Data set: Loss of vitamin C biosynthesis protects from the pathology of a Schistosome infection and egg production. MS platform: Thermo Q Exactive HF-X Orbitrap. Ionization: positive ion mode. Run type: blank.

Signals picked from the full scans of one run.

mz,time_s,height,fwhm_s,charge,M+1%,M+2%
376.992,539,3.7e4,8,-,-,-
105.070,539,3.7e4,16,-,-,-
226.154,540,6.0e5,25,1,11,-
124.087,540,4.3e5,23,-,-,-
265.111,540,3.6e5,51,-,-,-
350.014,540,3.2e5,7,-,-,-
122.071,540,2.1e5,36,-,-,-
212.102,540,1.4e5,12,-,-,-
207.017,540,1.2e5,71,-,-,-
349.016,540,1.1e5,9,-,-,-
122.084,540,1.0e5,9,-,-,-
376.145,540,6.6e4,6,-,-,-
371.996,540,5.4e4,8,-,-,-
158.117,540,4.7e4,22,-,-,-
144.982,541,1.1e6,90,1,4,-
126.102,541,2.9e5,125,-,-,-
503.375,541,5.2e4,23,-,-,-
672.909,541,4.4e4,10,-,-,-
112.895,541,4.2e4,29,-,-,-
227.183,541,3.7e4,8,-,-,-
111.080,541,3.6e4,21,-,-,-
144.047,542,9.2e4,17,-,-,-
195.122,542,9.0e4,35,-,-,-
351.012,542,6.2e4,8,-,-,-
138.054,544,4.1e4,24,-,-,-
465.142,545,4.3e4,27,-,-,-
206.066,545,4.2e4,56,-,-,-
200.164,545,3.9e4,10,-,-,-
180.086,545,3.6e4,15,-,-,-
212.089,546,9.2e4,10,-,-,-
175.089,546,5.9e4,10,-,-,-
179.063,546,5.2e4,14,-,-,-
246.921,546,4.9e4,7,-,-,-
209.128,547,1.1e5,22,-,-,-
291.129,547,7.8e4,14,-,-,-
196.877,547,6.2e4,27,-,-,-
482.403,547,4.5e4,25,-,-,-
628.381,547,4.5e4,22,-,-,-
147.112,548,4.0e4,64,-,-,-
180.903,549,9.6e4,29,-,-,-
220.925,551,8.7e4,16,-,-,-
212.151,551,5.3e4,44,-,-,-
231.133,551,4.6e4,23,-,-,-
118.083,551,4.4e4,12,-,-,-
241.154,551,4.1e4,15,-,-,-
136.075,551,3.6e4,20,-,-,-
142.948,552,2.5e5,27,-,-,-
518.315,552,4.3e4,21,-,-,-
262.906,552,4.1e4,16,-,-,-
119.126,552,4.0e4,44,-,-,-
85.028,552,3.7e4,19,-,-,-
94.065,553,4.9e4,119,-,-,-
283.174,553,4.4e4,43,-,-,-
382.876,553,4.4e4,8,-,-,-
174.895,553,4.3e4,16,-,-,-
250.177,553,4.3e4,32,-,-,-
190.071,553,4.1e4,17,-,-,-
351.098,553,3.9e4,49,-,-,-
110.071,554,9.6e5,28,-,-,-
236.899,554,6.7e4,14,-,-,-
634.450,554,4.6e4,28,-,-,-
136.112,554,4.0e4,28,-,-,-
152.070,554,3.9e4,14,-,-,-
400.243,554,3.7e4,36,-,-,-
118.079,554,3.5e4,7,-,-,-
158.922,555,1.7e5,19,-,-,-
256.175,555,3.8e4,5,-,-,-
260.906,555,3.5e4,24,-,-,-
164.929,556,1.6e5,22,-,-,-
139.086,556,4.2e4,24,-,-,-
650.393,558,4.8e4,15,-,-,-
376.170,558,4.0e4,24,-,-,-
134.117,559,6.0e4,21,-,-,-
346.880,559,3.7e4,12,-,-,-
145.985,559,3.6e4,15,-,-,-
139.123,560,4.2e4,52,-,-,-
75.055,560,3.7e4,21,-,-,-
540.830,560,3.5e4,19,-,-,-
124.087,561,3.2e5,6,-,-,-
94.929,561,1.1e5,49,-,-,-
144.101,561,3.5e4,9,-,-,-
773.272,562,6.7e4,28,-,-,-
452.320,562,5.5e4,85,-,-,-
94.045,562,3.7e4,12,-,-,-
239.138,563,5.0e4,44,-,-,-
262.110,563,4.0e4,25,-,-,-
168.123,563,3.9e4,14,-,-,-
76.076,564,1.4e5,25,-,-,-
165.065,566,4.1e4,53,-,-,-
221.086,567,4.8e4,9,-,-,-
398.849,567,4.1e4,35,-,-,-
278.902,568,4.6e4,46,-,-,-
162.899,568,3.8e4,21,-,-,-
122.056,569,6.1e4,24,-,-,-
206.991,569,4.5e4,58,-,-,-
153.102,569,3.7e4,23,-,-,-
124.087,570,3.9e5,20,-,-,-
170.092,570,1.8e5,113,-,-,-
212.089,570,9.8e4,37,-,-,-
181.097,570,6.2e4,48,-,-,-
604.351,570,5.4e4,13,-,-,-
316.211,570,5.4e4,15,-,-,-
318.299,570,5.1e4,9,-,-,-
117.066,570,4.7e4,56,-,-,-
474.289,570,4.1e4,30,-,-,-
154.086,570,3.9e4,10,-,-,-
374.155,570,3.8e4,13,-,-,-
82.945,570,3.8e4,29,-,-,-
110.071,571,1.2e6,13,-,-,-
562.340,571,5.5e4,24,2,57,-
82.065,571,5.2e4,13,-,-,-
145.097,571,4.3e4,15,-,-,-
560.325,571,4.2e4,53,-,-,-
144.102,571,4.1e4,22,-,-,-
212.100,573,1.0e5,9,-,-,-
129.070,573,5.3e4,45,-,-,-
415.210,573,4.6e4,32,-,-,-
156.040,573,3.9e4,36,-,-,-
516.300,574,3.8e4,34,-,-,-
250.177,574,3.8e4,14,-,-,-
88.091,575,3.8e4,47,-,-,-
235.080,576,4.2e4,25,-,-,-
198.123,577,1.2e5,17,-,-,-
233.914,577,8.3e4,10,-,-,-
300.201,577,6.7e4,19,-,-,-
82.052,577,6.1e4,7,-,-,-
138.066,577,5.7e4,43,-,-,-
153.064,577,3.6e4,25,-,-,-
122.078,578,9.2e4,23,-,-,-
201.983,578,6.7e4,8,-,-,-
173.091,578,4.1e4,20,-,-,-
138.055,578,3.6e4,13,-,-,-
107.060,580,9.7e4,7,-,-,-
95.077,580,5.9e4,144,-,-,-
584.354,580,5.6e4,50,-,-,-
459.349,580,5.1e4,28,-,-,-
95.062,580,4.9e4,9,-,-,-
165.113,580,4.8e4,17,-,-,-
119.126,580,4.5e4,14,-,-,-
87.092,580,4.3e4,116,-,-,-
260.906,580,4.3e4,14,-,-,-
118.078,580,4.0e4,52,-,-,-
96.057,580,3.9e4,14,-,-,-
195.122,581,1.0e5,9,-,-,-
180.903,581,6.5e4,13,-,-,-
356.069,582,5.5e4,47,-,-,-
156.113,582,5.0e4,44,-,-,-
372.104,582,4.3e4,13,-,-,-
142.097,583,7.0e4,27,-,-,-
95.062,583,6.6e4,29,-,-,-
118.065,583,6.3e4,12,-,-,-
606.367,583,6.3e4,16,-,-,-
212.038,583,6.1e4,73,-,-,-
400.243,583,4.2e4,12,-,-,-
235.912,583,4.1e4,32,-,-,-
88.077,583,3.6e4,6,-,-,-
404.175,584,5.7e4,43,-,-,-
184.919,584,4.6e4,25,-,-,-
82.065,584,4.5e4,74,-,-,-
448.116,585,4.3e4,6,-,-,-
132.076,585,3.8e4,21,-,-,-
100.039,585,3.8e4,28,-,-,-
124.087,588,3.8e5,5,-,-,-
95.043,588,4.8e4,73,-,-,-
432.279,588,4.3e4,30,-,-,-
227.175,588,4.1e4,39,-,-,-
115.050,588,3.7e4,13,-,-,-
151.086,588,3.6e4,30,-,-,-
430.242,589,1.8e5,7,-,-,-
225.382,589,7.5e4,21,-,-,-
105.070,589,5.7e4,25,-,-,-
628.381,589,5.4e4,35,-,-,-
172.133,590,4.2e4,28,-,-,-
212.138,591,1.1e5,41,-,-,-
122.078,591,9.0e4,13,-,-,-
388.253,591,5.5e4,8,-,-,-
518.314,591,5.0e4,14,-,-,-
97.065,591,4.5e4,21,-,-,-
241.154,591,4.1e4,29,-,-,-
322.909,592,1.1e5,34,-,-,-
153.102,592,3.5e4,32,-,-,-
244.932,593,6.6e4,14,-,-,-
468.853,593,5.4e4,21,-,-,-
75.055,593,4.9e4,14,-,-,-
351.936,593,3.8e4,24,-,-,-
156.080,595,5.6e4,10,-,-,-
157.073,595,4.2e4,19,-,-,-
281.967,595,4.1e4,14,-,-,-
119.085,595,3.7e4,17,-,-,-
128.953,596,7.5e5,83,-,-,-
78.956,596,2.2e5,153,-,-,-
372.100,596,1.3e5,38,-,-,-
304.898,596,9.3e4,12,-,-,-
390.876,596,5.5e4,20,-,-,-
138.054,596,3.9e4,23,-,-,-
136.075,596,3.6e4,10,-,-,-
496.302,597,4.5e4,22,-,-,-
279.092,598,9.0e4,8,-,-,-
278.902,598,7.4e4,7,-,-,-
112.895,598,6.5e4,16,-,-,-
224.063,598,5.6e4,9,-,-,-
382.875,598,4.4e4,24,-,-,-
123.079,598,4.0e4,19,-,-,-
232.979,598,3.6e4,21,-,-,-
399.111,598,3.6e4,7,-,-,-
144.927,599,5.2e5,46,-,-,-
160.901,599,2.5e5,60,-,-,-
452.879,599,5.6e4,44,-,-,-
111.044,599,5.5e4,6,-,-,-
250.891,599,4.5e4,34,-,-,-
206.066,599,4.3e4,8,-,-,-
260.906,599,3.7e4,35,-,-,-
377.129,600,8.6e4,12,-,-,-
81.070,600,7.4e4,13,-,-,-
115.094,600,5.1e4,45,-,-,-
398.850,600,4.5e4,14,-,-,-
233.914,600,4.1e4,27,-,-,-
231.133,600,3.8e4,53,-,-,-
441.320,600,3.7e4,19,-,-,-
136.112,600,3.6e4,8,-,-,-
162.899,600,3.5e4,27,-,-,-
175.144,602,1.2e5,15,-,-,-
118.083,602,9.8e4,5,-,-,-
212.089,602,7.5e4,13,-,-,-
194.102,602,5.0e4,31,-,-,-
116.052,602,5.0e4,10,-,-,-
94.045,602,4.9e4,42,-,-,-
372.103,603,7.1e4,22,-,-,-
134.117,603,4.5e4,21,-,-,-
239.138,603,3.5e4,8,-,-,-
104.070,604,1.4e6,13,-,-,-
124.087,604,4.5e5,7,-,-,-
540.328,604,7.2e4,21,-,-,-
165.113,604,5.3e4,34,-,-,-
226.143,604,5.3e4,39,-,-,-
397.293,604,5.1e4,28,-,-,-
98.071,604,4.3e4,31,-,-,-
72.081,604,3.9e4,21,-,-,-
774.269,604,3.8e4,35,-,-,-
178.035,605,4.6e4,56,-,-,-
227.175,605,3.9e4,28,-,-,-
168.122,606,3.8e4,6,-,-,-
212.101,607,9.6e4,28,-,-,-
156.081,607,5.0e4,8,-,-,-
298.943,607,3.9e4,37,-,-,-
316.079,607,3.8e4,16,-,-,-
200.128,608,9.4e4,8,-,-,-
118.065,608,8.1e4,21,-,-,-
650.392,608,6.1e4,10,-,-,-
95.078,608,6.0e4,80,-,-,-
338.883,610,1.1e5,61,-,-,-
225.383,610,8.3e4,17,-,-,-
146.925,610,5.9e4,15,-,-,-
156.990,610,4.8e4,116,-,-,-
604.351,610,4.7e4,24,-,-,-
170.117,610,4.4e4,13,-,-,-
365.104,610,4.2e4,22,-,-,-
628.380,610,4.1e4,10,-,-,-
360.865,610,3.6e4,8,-,-,-
297.082,611,5.4e4,36,-,-,-
242.174,611,4.2e4,65,-,-,-
300.471,611,3.8e4,24,-,-,-
262.110,611,3.6e4,54,-,-,-
271.226,611,3.6e4,12,-,-,-
147.112,612,5.6e4,22,-,-,-
562.341,612,5.3e4,22,-,-,-
249.123,612,5.2e4,8,-,-,-
153.063,612,5.1e4,29,-,-,-
145.097,612,4.6e4,19,-,-,-
145.985,612,3.8e4,21,-,-,-
672.407,612,3.7e4,27,-,-,-
235.912,612,3.5e4,22,-,-,-
124.087,615,3.7e5,16,-,-,-
170.094,617,7.3e4,8,-,-,-
212.089,618,1.1e5,9,-,-,-
160.096,618,5.0e4,94,-,-,-
299.060,618,4.6e4,17,-,-,-
625.234,618,4.1e4,19,-,-,-
168.122,618,3.8e4,8,-,-,-
157.073,619,5.6e4,13,-,-,-
119.126,619,4.2e4,35,-,-,-
648.377,619,4.2e4,38,-,-,-
403.181,619,4.1e4,15,-,-,-
185.050,619,4.0e4,8,-,-,-
164.128,620,4.8e4,29,-,-,-
468.854,620,4.0e4,14,-,-,-
200.968,620,3.5e4,19,-,-,-
202.143,621,4.4e4,15,-,-,-
195.122,624,1.1e5,21,-,-,-
354.284,624,8.3e4,35,-,-,-
94.045,624,4.6e4,10,-,-,-
169.097,624,4.6e4,36,-,-,-
117.066,624,4.4e4,27,-,-,-
328.160,624,4.4e4,46,-,-,-
123.079,624,4.0e4,9,-,-,-
203.150,625,7.7e5,20,1,7,-
92.070,625,1.1e5,21,-,-,-
265.130,625,6.1e4,46,-,-,-
156.080,625,6.1e4,8,-,-,-
278.870,625,4.6e4,12,-,-,-
277.102,626,6.2e5,7,1,10,-
346.330,626,2.7e5,275,-,-,-
259.092,626,1.9e5,8,-,-,-
212.099,626,1.3e5,16,-,-,-
239.138,626,6.2e4,8,-,-,-
182.190,626,5.9e4,14,-,-,-
518.315,626,4.9e4,59,-,-,-
144.023,626,4.7e4,12,-,-,-
299.084,626,4.7e4,8,-,-,-
138.054,626,4.5e4,8,-,-,-
148.060,626,3.5e4,13,-,-,-
144.982,627,7.9e5,54,-,-,-
124.087,627,3.5e5,14,-,-,-
262.200,627,2.7e5,59,-,-,-
228.195,627,1.6e5,25,-,-,-
212.100,627,1.5e5,14,-,-,-
166.086,627,8.5e4,14,-,-,-
316.082,627,7.2e4,9,-,-,-
236.148,627,7.1e4,12,-,-,-
190.071,627,4.5e4,25,-,-,-
294.205,627,4.1e4,21,-,-,-
358.871,627,4.0e4,20,-,-,-
175.089,627,3.5e4,24,-,-,-
212.101,628,1.8e5,12,-,-,-
212.152,628,7.9e4,28,-,-,-
154.087,628,7.1e4,10,-,-,-
388.252,628,6.9e4,22,-,-,-
308.090,628,6.3e4,9,-,-,-
92.057,628,6.1e4,28,-,-,-
280.857,628,4.7e4,6,-,-,-
276.216,628,4.5e4,10,-,-,-
117.070,628,3.9e4,60,-,-,-
74.108,628,3.8e4,135,-,-,-
210.133,628,3.8e4,17,-,-,-
210.112,628,3.8e4,21,-,-,-
233.914,628,3.5e4,12,-,-,-
142.938,629,9.5e5,7,-,-,-
278.861,629,6.4e5,6,-,-,-
158.912,629,5.8e5,7,-,-,-
262.887,629,5.8e5,6,-,-,-
164.920,629,4.5e5,21,-,-,-
180.894,629,3.2e5,24,-,-,-
160.060,629,2.0e5,9,-,-,-
398.810,629,2.0e5,6,-,-,-
294.835,629,1.8e5,6,-,-,-
183.965,629,1.8e5,8,-,-,-
414.783,629,1.7e5,6,-,-,-
174.886,629,1.4e5,6,-,-,-
239.094,629,1.4e5,28,-,-,-
147.076,629,1.1e5,16,-,-,-
518.758,629,1.1e5,5,-,-,-
772.271,629,1.0e5,20,-,-,-
284.869,629,9.6e4,7,-,-,-
403.178,629,7.7e4,10,-,-,-
257.932,629,6.5e4,6,-,-,-
354.025,629,6.1e4,10,-,-,-
316.816,629,6.1e4,9,-,-,-
420.317,629,5.7e4,39,-,-,-
338.799,629,5.7e4,7,-,-,-
322.825,629,5.5e4,8,-,-,-
369.999,629,5.4e4,5,-,-,-
220.886,629,5.1e4,21,-,-,-
213.094,629,4.3e4,24,-,-,-
163.075,629,3.8e4,28,-,-,-
489.948,629,3.5e4,7,-,-,-
196.868,630,1.9e5,14,-,-,-
89.079,630,1.6e5,142,-,-,-
382.836,630,1.4e5,6,-,-,-
300.842,630,1.4e5,7,-,-,-
132.065,630,1.2e5,7,-,-,-
130.050,630,1.0e5,14,-,-,-
431.084,630,5.9e4,17,-,-,-
173.092,630,3.9e4,30,-,-,-
327.200,630,3.4e4,19,-,-,-
315.079,632,1.2e6,9,-,-,-
263.087,632,1.6e5,9,-,-,-
118.062,632,1.1e5,73,-,-,-
113.107,632,8.7e4,21,-,-,-
167.081,632,8.7e4,8,-,-,-
212.037,632,7.7e4,31,-,-,-
118.065,632,7.3e4,9,-,-,-
584.354,632,6.2e4,27,-,-,-
503.375,632,6.2e4,20,-,-,-
331.053,632,5.4e4,7,-,-,-
194.997,632,5.0e4,80,-,-,-
180.086,632,4.8e4,15,-,-,-
168.113,632,4.7e4,10,-,-,-
100.039,632,4.7e4,29,-,-,-
297.158,632,4.5e4,25,-,-,-
105.070,632,4.4e4,29,-,-,-
162.112,633,3.1e5,126,-,-,-
118.084,633,1.2e5,8,-,-,-
212.089,633,1.0e5,6,-,-,-
194.102,633,5.8e4,45,-,-,-
95.043,633,5.5e4,47,-,-,-
118.079,633,3.9e4,8,-,-,-
118.093,633,3.8e4,15,-,-,-
88.060,633,3.8e4,129,-,-,-
111.044,634,4.8e4,21,-,-,-
634.450,634,4.8e4,21,-,-,-
